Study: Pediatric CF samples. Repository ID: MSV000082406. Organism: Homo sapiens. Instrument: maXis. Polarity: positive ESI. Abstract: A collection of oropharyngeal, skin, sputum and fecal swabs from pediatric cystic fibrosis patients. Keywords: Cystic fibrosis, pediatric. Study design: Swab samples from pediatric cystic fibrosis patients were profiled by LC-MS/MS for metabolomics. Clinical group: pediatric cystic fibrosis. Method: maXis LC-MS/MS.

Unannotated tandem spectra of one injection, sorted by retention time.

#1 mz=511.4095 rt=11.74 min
81.0841:52 91.0528:50 93.0686:33 123.1118:55 143.0843:37 153.1237:35 177.1275:37 227.1411:999
227.1856:36 228.1409:161 229.1541:39 240.2655:224 266.2839:55 307.2467:39 365.1240:50 422.4684:351
423.4805:54 443.3398:42 509.2578:54 511.4117:462

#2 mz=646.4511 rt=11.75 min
115.0742:578 117.0911:707 157.1197:331 175.1345:869 177.1205:214 186.1238:380 233.1730:999 244.1623:226
283.2629:636 291.2129:367 313.1977:285 337.1052:375 351.2217:297 380.2409:259 389.2502:486 409.2659:508
438.2850:343 447.2869:777 448.3045:218 467.3053:250 496.3252:295 505.3314:486 563.3718:530 564.3804:353
576.4890:398 621.4178:716 643.4769:483 646.4559:393

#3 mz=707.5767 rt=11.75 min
107.0872:23 109.1038:46 133.0990:49 145.0937:22 153.0902:20 163.1084:26 185.1302:30 195.1007:22
195.1457:22 207.1401:23 227.2353:26 230.2011:27 247.2478:23 309.2804:45 310.2798:112 311.2911:249
361.2457:29 365.1352:567 366.1376:156 407.3000:25 455.3198:24 480.3505:21 637.4985:30 673.5137:22
689.5506:32 703.5401:21 705.5150:25 707.5752:999

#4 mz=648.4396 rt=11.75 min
117.0876:97 186.1201:69 215.1431:89 233.1773:169 273.1844:78 283.2643:137 313.1985:137 337.1039:999
380.2422:79 389.2491:172 409.2657:94 438.2845:260 438.7904:79 447.2880:312 467.3094:106 496.3293:102
505.3288:197 506.3390:77 561.3643:99 563.3741:277 564.3730:82 619.4067:78 621.4132:222 622.4232:67
645.4487:155 645.5170:78 646.4958:131 648.4362:535

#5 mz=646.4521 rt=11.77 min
115.0738:207 117.0909:999 157.1201:401 175.1319:834 186.1237:492 215.1408:209 233.1720:908 273.1850:287
283.2656:582 291.2133:598 313.1937:213 331.2048:282 371.2357:220 389.2440:545 409.2638:389 445.2658:221
447.2941:742 448.2892:206 467.3037:313 503.3200:265 505.3294:766 506.3332:336 563.3732:833 576.4902:289
621.4138:762 622.4185:381 643.4897:367 644.4924:294

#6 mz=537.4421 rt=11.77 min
132.9903:29 137.1298:25 159.1131:51 178.0076:26 185.1259:23 219.1601:27 227.1397:87 227.1993:65
228.1336:29 229.2085:33 232.9030:34 247.2496:25 250.2565:28 262.2510:162 264.2671:79 265.2656:26
271.2391:24 280.2577:74 282.2694:42 283.2813:23 299.3016:23 323.2697:23 333.1772:34 333.3714:24
388.0835:29 470.9530:24 473.3941:28 537.4460:999

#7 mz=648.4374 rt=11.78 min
115.0773:90 117.0890:149 157.1220:160 175.1310:154 186.1233:111 233.1741:92 283.2618:298 284.2635:85
291.2164:77 337.1032:999 338.1089:101 380.2495:59 389.2493:130 408.2690:63 429.2807:80 438.2873:146
447.2890:207 467.3114:130 496.3292:69 496.8324:69 505.3331:152 506.3380:99 524.3419:76 563.3741:199
564.3775:72 621.4130:182 645.5048:131 648.4373:584

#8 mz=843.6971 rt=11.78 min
121.1012:26 133.0978:22 159.1194:26 207.0936:23 273.2186:31 280.2609:24 298.2768:20 304.9877:29
433.3405:999 434.3441:190 435.3436:23 451.3514:278 452.3560:58 453.3580:34 547.3911:22 644.6003:22
646.6244:25 662.6115:40 663.6129:44 664.6226:63 681.6117:29 705.6482:25 777.5478:35 839.6313:21
840.6011:22 840.6556:25 841.5987:78 841.6666:87

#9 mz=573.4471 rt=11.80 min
95.0939:40 133.0925:56 141.1278:44 157.1643:68 163.9996:44 187.1470:39 200.9482:46 227.1637:40
227.2001:953 228.2032:103 233.1131:920 234.1208:73 257.2278:59 261.1439:104 263.1592:50 269.2449:82
283.2623:999 284.2691:93 285.2769:47 289.1833:64 291.1899:339 291.2424:40 311.2935:46 337.0991:82
340.0410:49 358.2079:44 461.3913:45 573.4476:679

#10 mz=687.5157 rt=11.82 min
95.0843:147 123.0802:74 146.1061:91 149.1368:76 161.1333:71 163.0786:73 175.1106:107 197.1276:82
231.1731:74 283.2581:643 297.2798:495 309.2018:81 321.2855:70 327.2336:70 373.2000:77 375.2047:106
401.2260:809 402.2262:237 403.2413:999 403.2915:89 404.2449:248 416.2554:73 443.3871:76 683.5752:103
684.4411:122 684.5674:226 685.5045:599 687.5179:694

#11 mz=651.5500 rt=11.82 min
133.1034:24 143.0861:31 171.1098:24 211.1323:25 243.1744:32 262.2500:50 275.1615:25 283.2636:24
337.1047:999 338.1059:154 339.1060:29 351.2714:25 367.2191:108 368.2269:48 371.2510:38 372.2556:24
395.2439:39 397.2684:26 633.2191:28 647.0433:24 648.1009:125 648.4398:480 648.5605:26 648.7722:437
649.1135:163 649.4415:105 649.5535:65 651.5466:471

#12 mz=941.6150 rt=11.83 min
80.0507:57 133.0875:83 175.1313:64 197.2218:60 218.9172:57 227.1635:60 233.1743:124 255.2252:61
261.2127:66 314.2778:77 320.8599:60 411.2743:65 417.2422:60 443.3652:63 532.3942:63 577.5118:74
578.5173:103 588.4697:59 632.0631:60 708.4435:59 937.6872:114 937.7380:78 937.8021:64 938.6722:82
939.6440:104 939.6982:117 939.7900:61 941.6176:999

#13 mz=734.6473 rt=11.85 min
115.0791:87 173.1180:125 175.1319:107 178.1687:88 223.1342:85 265.1545:91 279.1576:112 281.1872:102
283.2587:999 284.2735:246 291.2180:99 297.2727:301 297.3249:84 298.2799:245 299.2605:118 311.2911:158
349.2470:86 365.1328:105 397.2075:79 411.3638:116 451.2774:264 454.2860:102 455.3095:101 469.3106:87
621.4099:96 646.3321:85 730.8310:124 731.5623:140

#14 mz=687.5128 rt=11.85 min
98.9854:69 117.0888:62 123.1137:55 169.1200:54 199.0749:56 235.1492:53 283.2607:390 284.2706:65
285.2385:56 297.2717:75 297.3054:97 307.2679:53 308.2640:59 339.3338:68 377.2321:95 391.2172:63
401.2311:214 402.2383:56 403.2445:999 404.2444:109 486.3641:53 502.3982:59 683.5605:61 684.5212:83
684.5603:219 685.3499:61 685.4950:250 687.5202:480

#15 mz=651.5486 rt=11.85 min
89.0554:27 151.1136:20 161.1323:26 263.9610:23 264.2749:21 278.2265:24 337.1031:999 338.1051:196
339.1250:60 342.2177:20 347.2672:23 367.1800:36 367.2241:214 368.2260:63 369.2328:49 395.2565:25
397.2707:45 438.2703:22 554.8644:23 648.1011:287 648.4359:424 648.5420:23 648.7740:395 649.1074:226
649.4556:51 649.5352:50 649.7816:24

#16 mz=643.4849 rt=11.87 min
117.0916:766 157.1020:224 157.1209:297 175.1322:968 186.1238:272 215.1457:313 233.1772:684 244.1646:208
283.2604:300 291.2158:411 302.2053:189 329.2148:180 331.2100:236 351.2253:163 380.2414:200 389.2515:477
409.2647:185 425.3091:190 447.2884:999 467.3085:170 496.3344:172 503.3177:271 505.3317:445 563.3744:681
621.4154:564 640.5023:170 640.5484:180 641.5161:590

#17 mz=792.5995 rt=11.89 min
118.0938:71 121.1015:76 153.0898:66 159.1144:66 161.1360:60 175.1301:108 177.1283:62 185.0763:62
193.1507:59 211.1471:76 229.1375:76 233.1779:88 261.2325:72 281.1927:61 283.2715:87 297.0860:74
309.2747:210 339.3270:70 370.2320:64 391.2271:65 418.2600:67 438.3127:70 508.3838:67 731.5065:66
774.6015:64 789.6349:76 790.5673:119 792.5953:999

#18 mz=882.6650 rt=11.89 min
91.0553:87 124.0462:91 151.1139:280 181.1209:83 215.1472:118 247.8301:96 283.1630:82 298.2339:90
301.1685:87 311.2906:210 312.2940:237 323.2594:83 361.2279:87 371.2517:94 417.2531:87 432.3847:85
467.3272:119 529.3467:89 569.4476:89 595.3906:84 749.1951:99 879.6626:155 880.2867:128 880.6387:130
880.6876:123 880.7442:129 880.9376:87 882.6647:999

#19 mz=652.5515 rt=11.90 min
105.0695:25 111.0751:22 112.0887:24 151.1118:34 283.2639:35 337.1025:999 338.1095:252 340.1105:23
365.1360:36 367.2198:147 368.2268:43 369.2456:36 370.2412:25 371.2588:26 372.2286:25 372.2680:28
634.5760:22 648.0877:27 648.7826:90 649.1108:98 649.4411:56 649.4915:40 649.7836:29 650.5389:60
652.5574:132

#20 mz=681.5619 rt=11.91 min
110.1118:19 111.0791:24 151.1092:31 172.1178:24 191.1466:28 207.1363:28 215.1772:21 243.1087:21
244.1045:22 245.2304:19 262.2525:21 283.2615:78 284.2597:39 285.2666:23 337.1037:413 338.1074:87
339.1198:29 345.2365:25 365.1372:738 365.2452:26 366.1394:261 367.1349:68 395.2450:35 612.4134:22
615.5327:21 665.6379:19 679.5399:99 681.5617:999

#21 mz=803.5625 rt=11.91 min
117.0922:63 145.1014:61 215.1421:71 233.1742:80 302.2052:71 305.8674:56 309.2793:120 310.2773:59
350.2544:59 379.1783:57 389.2351:55 403.2249:60 448.2894:98 467.3219:83 495.3121:56 496.3277:104
497.3288:69 505.3323:56 506.3347:61 519.3577:55 546.4288:58 621.4202:161 679.4617:69 735.0562:75
795.5396:82 800.5784:100 801.5994:228 803.5677:999

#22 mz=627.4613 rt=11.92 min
115.0727:75 158.9698:85 205.1202:68 283.2634:248 285.0095:69 313.2103:77 313.2627:107 315.1636:76
317.1750:263 318.1836:82 319.1859:305 325.1971:118 325.2731:125 327.1936:110 329.2088:148 341.2093:83
343.2164:166 344.2302:159 347.2304:76 370.2487:84 371.2335:87 371.2556:73 471.3790:250 472.3870:161
513.4043:77 624.5338:98 625.4976:999 627.4612:111

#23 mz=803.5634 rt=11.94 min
115.0766:144 175.1325:154 195.1139:58 206.1400:72 233.1816:58 301.1263:57 311.2893:56 317.1680:57
337.2748:84 344.9006:56 389.2478:109 395.3741:85 447.2969:78 448.2971:106 467.3189:60 467.8134:129
496.8300:61 523.3300:66 563.3838:58 583.3845:59 601.4922:57 621.4247:61 662.0249:70 731.5292:56
758.0144:59 800.6057:110 801.6066:181 803.5648:999

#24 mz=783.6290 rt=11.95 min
109.0928:85 151.0351:85 166.1237:104 169.1994:120 177.0950:84 184.0832:103 233.1752:155 237.1059:116
255.2291:668 257.2463:85 271.8398:111 283.2594:95 297.2761:132 298.2824:86 327.1975:98 375.3104:86
376.2657:105 393.2311:107 408.3415:96 471.2722:106 502.2797:116 690.9687:84 779.5735:140 779.6821:127
780.6445:99 781.5860:371 781.6559:204 783.6237:999

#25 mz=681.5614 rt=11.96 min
111.1521:21 123.1150:36 167.1343:21 191.1396:27 209.1178:23 227.2015:61 283.2598:255 284.1797:23
284.2648:63 285.2683:26 337.1038:354 338.1088:112 341.1875:26 345.2489:40 365.1334:999 366.1376:292
367.1449:32 371.2506:23 389.2507:22 395.2555:53 396.2534:28 397.2682:55 401.2207:21 641.4595:25
678.5800:28 679.4608:22 679.5265:137 681.5605:892

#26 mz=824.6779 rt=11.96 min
151.1465:103 159.1344:77 177.1312:132 177.1733:80 203.1800:72 255.2295:999 256.2327:204 273.1859:89
275.1579:90 283.2629:203 297.2782:341 323.1859:74 365.1284:128 429.2550:72 429.7845:89 433.2622:76
512.4119:88 513.3538:107 525.8787:76 545.3865:74 791.5833:74 820.6312:74 821.6316:82 822.2364:104
822.5963:120 822.7065:101 822.8962:130 824.6717:282

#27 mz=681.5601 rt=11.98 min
139.0739:20 185.1193:20 207.1375:37 227.2008:25 262.2513:24 267.2114:19 280.2603:20 283.2630:190
283.3052:20 284.2632:164 329.2404:24 337.1060:492 338.1066:146 365.1339:887 366.1359:179 367.1347:35
383.2156:23 387.2513:27 395.2579:99 395.2960:22 396.2615:26 397.2729:42 646.6074:21 664.6326:43
665.6432:20 678.5775:20 679.5431:224 681.5638:999

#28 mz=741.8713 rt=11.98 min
115.0749:343 117.0929:608 118.0965:153 157.1205:141 175.1371:214 186.1195:259 233.1746:379 234.1819:150
235.1611:136 251.1837:189 255.1618:122 291.2163:158 380.2535:129 389.2599:164 409.2642:207 438.2882:186
447.2979:357 465.3408:124 483.3416:132 496.3345:147 505.3335:195 525.3441:203 563.3804:153 621.4144:130
681.4624:150 737.5071:285 738.5840:182 739.6064:999

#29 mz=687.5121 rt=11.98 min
117.0711:74 133.0876:79 162.0963:80 217.1565:93 245.2298:129 249.1663:80 277.1747:93 283.2607:507
291.1495:80 295.1758:83 297.2777:433 299.2314:80 374.2583:81 401.2292:291 402.2315:207 403.2413:999
404.2544:172 405.2556:96 416.7648:96 427.2890:75 429.2611:91 461.2689:83 503.3699:74 640.4749:77
684.5390:144 684.5680:119 685.4987:459 687.5172:713

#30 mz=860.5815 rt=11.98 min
118.0965:77 175.1303:78 193.1479:86 233.1685:130 259.1616:122 277.1752:84 280.1858:100 291.2146:117
338.1112:104 343.2260:79 362.2696:79 389.2440:94 423.3518:76 467.3056:129 501.3833:76 533.4453:78
547.4076:91 549.4220:117 563.3673:147 662.6110:80 678.6238:90 680.6213:92 792.5956:999 793.6038:390
794.6074:101 814.5368:98 814.5944:89 857.6622:153

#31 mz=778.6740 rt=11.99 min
89.0590:100 133.0874:131 139.1107:122 149.1301:101 173.1500:118 175.1393:223 191.1755:89 234.1219:93
255.2289:665 256.2423:109 277.1746:109 283.2616:999 284.2654:388 297.2749:329 298.2901:202 335.1776:90
337.1002:92 339.3255:148 367.2059:109 405.2433:101 437.3403:178 463.3545:92 495.3482:91 497.3252:247
505.3353:144 522.2964:102 776.5696:109 776.6251:191

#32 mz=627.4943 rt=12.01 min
81.0707:128 117.0871:103 145.1010:192 148.0854:81 149.1285:87 163.1106:94 177.1232:78 179.1059:145
270.2419:83 277.1794:78 283.2616:190 307.2203:80 317.1588:110 319.1913:791 325.1955:201 326.2650:88
327.1848:91 330.1742:87 343.2231:999 344.2274:507 345.1987:103 351.2328:82 355.0683:165 369.2336:107
371.2500:361 624.4623:186 625.4730:237 627.5031:360

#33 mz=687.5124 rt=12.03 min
99.0803:117 109.0968:105 133.1023:106 185.1362:91 195.1415:93 215.1780:99 283.2650:999 297.2957:98
311.2901:91 321.1597:96 333.1982:101 359.1884:93 367.2741:92 375.2104:137 387.2581:104 389.2328:171
401.2309:124 402.2273:136 403.2445:850 404.2508:271 432.3232:94 435.2860:128 555.4286:135 596.4882:95
649.1173:109 684.5511:152 685.5161:324 687.5058:565

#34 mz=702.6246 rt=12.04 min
89.0617:68 109.0925:57 137.1365:45 138.1328:50 161.1750:43 167.1412:47 187.1531:52 209.1242:59
227.2395:48 252.1675:53 261.1395:47 281.1459:53 309.2799:999 310.2804:503 311.2924:461 312.3025:98
317.1679:52 319.1840:58 333.1972:44 365.1345:222 387.2542:46 389.2187:43 415.2748:63 445.3221:58
631.4716:53 699.5578:160 700.4482:52 700.5468:164

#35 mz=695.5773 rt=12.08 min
121.0661:54 129.0924:52 133.0850:51 157.0369:51 177.0137:51 197.1113:54 205.1647:48 226.9564:53
255.2312:55 256.2419:64 282.2709:57 283.2899:49 291.2541:60 342.2555:50 343.1835:52 379.2708:52
385.2272:133 407.2991:64 413.2645:60 435.2875:58 439.3175:57 447.2847:50 597.3865:55 692.5285:53
692.5609:61 693.5201:63 693.5909:140 695.5787:999

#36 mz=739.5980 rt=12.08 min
100.0821:112 115.0773:128 157.1246:135 175.1318:213 177.1163:88 233.1716:263 255.2292:819 284.2716:142
312.3015:92 313.1996:122 369.2364:100 389.2475:214 409.2661:101 447.2935:359 453.3032:234 467.3029:193
467.8114:87 496.3180:122 496.8235:107 505.3382:206 563.3716:219 583.3862:105 621.4075:248 622.4288:111
680.4755:118 737.4993:321 737.5660:374 739.6057:999

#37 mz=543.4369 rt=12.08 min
109.0719:74 131.0853:62 151.1099:80 161.0946:83 201.0842:125 202.0924:62 213.1586:47 217.1181:126
218.2107:59 219.1039:49 226.9512:70 259.1648:515 260.1707:227 281.2429:53 283.2606:999 284.2648:227
285.2622:61 287.1891:64 288.2059:50 324.1807:66 337.1011:179 360.2075:89 418.4012:68 527.4045:49
541.3840:79 541.4274:106 541.5340:78 543.4349:108

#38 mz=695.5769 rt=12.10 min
87.0470:36 149.1344:39 165.0785:42 175.1299:41 183.0982:37 193.1174:36 245.1243:71 255.2296:127
256.2337:41 283.1674:41 283.2611:177 284.2631:101 291.1947:54 299.2802:36 337.1103:45 353.2402:37
383.2212:40 385.2342:110 411.2483:42 413.2661:78 414.2670:52 419.2898:48 498.3684:41 692.5191:50
693.4680:50 693.5428:80 693.5783:163 695.5770:999

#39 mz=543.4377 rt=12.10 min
90.9721:67 91.0497:87 107.0852:68 109.1042:84 125.0945:69 151.1205:47 152.9663:83 162.9983:63
164.9151:61 201.0892:112 202.0701:52 202.9833:57 205.1167:68 217.1201:43 235.1694:83 243.1418:52
257.1506:47 259.1671:512 260.1724:237 261.1834:46 277.1916:50 281.1979:70 283.2596:999 284.2587:77
339.2997:49 475.3202:73 541.4232:137

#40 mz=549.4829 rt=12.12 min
111.0813:71 124.0862:41 144.0629:38 152.0787:47 159.1602:40 173.1295:53 199.1543:54 216.9302:68
234.2236:52 284.2705:77 295.2007:116 296.2074:88 298.3504:45 325.2315:50 337.1053:87 365.1415:43
371.0705:40 377.2030:51 546.4553:37 547.4322:47 547.4731:105 549.4875:999

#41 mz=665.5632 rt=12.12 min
115.0751:41 117.0883:75 157.1201:31 165.0909:26 175.1359:58 227.1388:28 233.1720:42 243.1582:38
247.8301:40 325.1957:61 331.2486:32 351.2289:26 365.1322:50 387.2319:29 409.2595:27 409.7817:28
445.2727:26 446.2709:29 447.2891:88 506.3304:33 511.4091:48 553.3611:46 561.3557:35 563.3776:27
619.4045:33 663.4588:42 663.5516:999 665.5591:367

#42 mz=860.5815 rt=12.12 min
99.0841:72 105.0708:71 149.1320:70 167.1002:72 171.1275:68 177.1441:78 186.1359:70 191.1761:84
244.1605:75 309.2770:97 365.1341:116 390.2496:74 394.2635:72 425.3784:91 457.3557:86 505.3358:98
543.4377:70 549.4290:68 583.4169:95 792.5977:999 793.5947:341 793.6458:116 794.5953:84 795.5480:103
795.6390:77 856.6094:86 857.6505:89 858.6459:82

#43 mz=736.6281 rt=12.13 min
94.0654:108 121.1018:145 175.1329:98 175.1639:96 195.1523:108 206.1239:104 215.1494:96 222.1457:106
233.1760:183 255.2305:999 256.2326:170 263.1637:129 283.2619:704 284.2669:130 285.2669:141 297.2806:493
298.2786:306 311.2947:354 327.1909:119 451.2793:124 452.2875:142 453.2952:367 454.3103:131 455.3155:188
505.3277:166 553.4139:105 665.5640:106 733.5643:152

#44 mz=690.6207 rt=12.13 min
95.0878:73 109.0652:60 133.0913:59 149.0956:60 159.1179:60 161.1410:58 175.1369:70 191.1482:87
226.9478:66 242.9193:63 255.2321:436 268.1640:80 283.2620:999 284.2665:123 297.2793:421 311.2943:271
361.2392:84 375.2599:66 403.2455:460 404.2625:115 435.2914:102 473.6542:101 475.3142:56 619.5480:59
667.7917:58 687.5117:291 688.5256:298 690.6152:56

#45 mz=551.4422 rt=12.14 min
109.1001:48 143.0721:66 189.0430:42 198.1814:40 267.1854:50 268.2661:34 279.2260:56 282.3141:40
295.2053:424 297.2114:51 298.2207:39 298.3462:43 325.2098:37 326.2095:41 337.1009:40 339.2821:44
344.2114:36 363.2316:40 393.3542:48 507.2232:43 549.4862:999

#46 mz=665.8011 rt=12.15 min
117.0914:116 158.9620:39 173.1220:58 175.1289:51 183.1037:33 215.1438:39 233.1715:30 234.1764:67
285.1817:40 291.2162:35 325.1970:38 329.2479:47 351.2196:31 365.1332:85 387.2332:37 389.2500:92
416.3065:45 438.2840:37 447.2962:62 456.3190:32 503.3106:39 505.3343:110 511.4154:69 563.3771:29
619.4028:29 621.4187:50 663.4667:47 663.5505:999

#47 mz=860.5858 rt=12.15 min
117.0888:58 136.0662:56 149.1280:43 175.1303:66 235.1293:44 291.2162:43 337.1045:51 390.3086:60
447.2945:78 467.3033:50 525.8526:48 549.4268:71 549.4859:65 563.4360:47 621.4238:78 636.4975:45
662.6031:54 679.4700:57 792.5905:999 793.5964:463 794.5598:47 794.6052:119 795.5598:71 814.5781:63
842.6735:49 853.5779:47 857.6378:69 858.6207:80

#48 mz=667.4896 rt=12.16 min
269.1561:66 291.2210:85 325.2021:159 326.2040:108 329.2354:80 331.2257:81 342.2186:87 350.7213:92
365.1375:203 380.2415:89 383.2137:133 385.2266:76 387.2344:135 389.2516:92 447.2829:140 458.3070:81
467.3051:78 505.3425:78 511.4089:271 512.4066:79 524.8478:79 564.3842:90 621.4151:154 622.4263:97
663.5366:85 664.5530:627 665.4677:68 665.5565:999

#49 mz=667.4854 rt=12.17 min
115.0736:153 117.0906:89 175.1319:102 227.1366:109 313.2043:95 322.2040:96 325.2008:125 351.2269:83
365.1352:229 371.2436:82 385.2392:90 389.2456:117 408.2595:87 438.2929:135 447.2982:228 448.2957:85
466.2968:197 467.8136:133 505.3337:217 511.4128:190 512.4124:159 553.4193:86 563.3729:212 619.3894:125
621.4176:172 663.5510:204 664.5547:733 665.5598:999

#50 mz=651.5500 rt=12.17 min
93.0700:20 135.1155:22 255.2388:20 283.2614:21 337.1036:999 338.1036:104 339.1039:37 369.2399:30
648.1086:33 648.4401:104 648.7744:149 649.1206:35 649.4540:47 649.5409:34 651.5469:347

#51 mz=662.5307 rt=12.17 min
99.0432:139 117.0900:377 175.1299:141 183.1011:128 197.1141:124 209.1244:174 227.1976:132 233.1726:360
244.1685:135 302.2008:143 309.2767:999 310.2781:654 311.2906:634 312.2928:245 389.2520:177 445.2789:237
447.2875:398 503.3219:131 505.3353:221 506.3401:196 561.3658:127 563.3721:208 619.4015:181 620.4186:147
621.4211:188 659.5131:390 660.5189:154 660.5820:148
